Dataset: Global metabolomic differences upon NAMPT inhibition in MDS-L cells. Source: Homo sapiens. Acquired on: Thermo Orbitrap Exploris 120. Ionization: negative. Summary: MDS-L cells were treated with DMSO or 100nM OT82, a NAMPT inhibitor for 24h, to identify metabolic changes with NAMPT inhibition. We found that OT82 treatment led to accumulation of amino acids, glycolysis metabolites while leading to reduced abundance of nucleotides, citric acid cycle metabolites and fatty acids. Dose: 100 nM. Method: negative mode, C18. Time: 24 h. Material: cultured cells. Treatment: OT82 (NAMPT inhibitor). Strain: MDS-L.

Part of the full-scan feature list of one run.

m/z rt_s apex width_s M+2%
459.202 130 1.2e7 2 5
449.174 130 5.9e6 3 29
134.895 130 2.9e6 7 -
453.271 130 1.9e6 9 -
456.203 130 1.5e6 1 -
136.892 130 9.0e5 1 -
571.328 130 8.3e5 1 -
383.175 130 6.4e5 8 -
463.328 130 6.3e5 2 -
429.180 130 6.3e5 9 -
366.222 130 1.3e6 5 -
211.134 130 3.0e6 2 -
255.197 130 7.5e5 2 -
375.294 131 1.6e7 15 4
366.221 131 1.7e6 1 -
112.986 131 8.4e5 1 -
367.215 131 8.2e5 13 -
421.148 131 8.1e5 15 -
306.197 131 6.8e5 14 -
618.477 131 4.8e5 1 -
117.929 131 4.5e5 2 -
391.306 131 1.9e6 20 -
365.218 132 1.1e7 15 -
305.197 132 9.3e6 15 2
351.203 132 6.0e6 12 -
313.239 132 1.4e6 2 -
519.391 132 1.2e6 11 6
403.289 132 6.4e5 12 -
413.197 132 8.6e5 2 -
865.503 132 7.1e5 2 -
449.294 132 4.8e5 11 38
307.194 132 6.5e5 13 -
366.222 133 1.5e6 6 -
428.874 133 5.5e5 1 -
315.254 133 2.1e6 1 -
255.233 133 7.1e5 17 -
257.176 133 1.2e8 2 1
587.471 133 8.3e6 2 6
563.381 133 3.5e6 2 7
339.179 133 2.7e6 2 -
83.050 133 2.6e6 1 -
419.151 133 2.0e6 15 -
325.163 133 1.3e6 2 -
446.170 133 9.5e5 11 -
671.380 133 8.8e5 1 -
315.134 133 6.5e5 2 -
641.358 133 5.2e5 1 -
225.150 133 4.4e5 3 -
731.568 133 4.4e5 1 -
183.139 134 1.7e6 2 -
127.040 134 1.6e6 2 -
515.359 134 1.6e6 1 -
665.449 134 9.5e5 2 -
136.892 134 9.2e5 6 -
353.164 134 6.9e5 2 -
537.341 134 5.5e5 1 -
303.181 134 4.5e5 2 -
313.079 134 2.9e6 2 -
91.022 134 5.9e5 1 -
314.078 134 5.5e5 1 -
389.309 135 6.7e7 21 3
443.242 135 3.4e6 15 -
533.406 135 2.6e6 55 6
445.239 135 1.3e6 15 -
407.265 135 1.1e6 21 -
417.341 135 7.5e5 20 -
80.917 135 6.4e5 8 -
283.264 135 5.1e5 19 -
722.513 135 5.0e5 15 -
171.139 135 6.5e6 2 -
885.550 135 2.2e6 9 19
243.197 135 9.3e5 2 -
392.309 135 4.9e5 19 -
467.287 135 5.3e6 23 7
501.435 135 1.1e6 2 -
341.174 135 4.4e6 13 -
425.185 135 1.7e6 17 -
339.200 135 8.2e5 20 -
444.246 135 6.9e5 16 -
343.171 136 1.8e6 12 -
470.261 136 1.6e6 17 -
132.868 136 8.1e5 10 -
271.228 137 6.4e5 3 -
311.169 137 1.7e6 68 -
82.954 137 5.8e5 17 -
325.184 137 1.6e6 55 5
366.269 137 1.0e6 57 -
297.153 137 7.2e5 61 10
342.178 137 5.7e5 12 -
367.262 138 1.8e6 59 -
265.148 138 1.8e6 76 -
269.212 138 8.2e5 3 -
365.265 138 5.1e6 59 -
366.221 139 9.1e5 2 -
173.046 140 6.8e5 7 -
185.155 141 8.1e5 3 -
233.155 141 7.1e5 1 -
123.902 141 8.3e5 2 -
366.221 141 7.3e5 1 -
366.221 142 8.5e5 2 -
